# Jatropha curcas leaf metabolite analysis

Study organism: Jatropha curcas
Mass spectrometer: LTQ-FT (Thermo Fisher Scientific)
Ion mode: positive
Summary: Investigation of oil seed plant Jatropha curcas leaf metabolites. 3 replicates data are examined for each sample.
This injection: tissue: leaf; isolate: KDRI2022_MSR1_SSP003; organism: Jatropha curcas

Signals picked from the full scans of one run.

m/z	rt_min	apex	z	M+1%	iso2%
562.844	40.08	3.4e3	-	-	-
540.947	40.11	2.0e4	-	-	-
542.322	40.11	1.7e4	1	40	-
520.322	40.11	1.2e4	-	-	-
510.283	40.11	8.6e3	-	-	-
405.447	40.11	5.0e3	-	-	-
604.292	40.11	3.5e3	-	-	-
380.042	40.11	2.8e3	-	-	-
271.189	40.14	1.4e4	-	-	-
553.596	40.14	7.6e3	-	-	-
561.851	40.14	3.8e3	-	-	-
405.698	40.14	3.1e3	-	-	-
349.199	40.20	9.0e3	-	-	-
309.206	40.20	6.6e3	-	-	-
623.343	40.20	4.7e3	-	-	-
266.233	40.20	4.6e3	-	-	-
611.215	40.20	2.8e3	-	-	-
379.039	40.23	2.1e4	-	-	-
381.036	40.23	9.1e3	-	-	-
304.634	40.23	7.5e3	-	-	-
681.347	40.23	7.5e3	-	-	-
327.217	40.23	6.9e3	-	-	-
818.984	40.23	6.5e3	-	-	-
676.391	40.23	6.1e3	-	-	-
405.196	40.23	5.8e3	-	-	-
1139.592	40.23	5.4e3	1	40	-
405.459	40.23	5.1e3	-	-	-
285.135	40.23	4.5e3	-	-	-
203.097	40.23	2.8e3	-	-	-
351.253	40.27	1.9e4	-	-	-
553.278	40.27	1.4e4	1	26	-
621.286	40.27	9.3e3	-	-	-
615.269	40.27	7.1e3	-	-	-
495.296	40.27	7.0e3	-	-	-
309.004	40.27	6.1e3	-	-	-
608.268	40.27	5.6e3	2	53	-
548.323	40.27	5.3e3	-	-	-
641.272	40.27	4.0e3	-	-	-
351.245	40.27	3.1e3	-	-	-
298.189	40.32	3.0e3	-	-	-
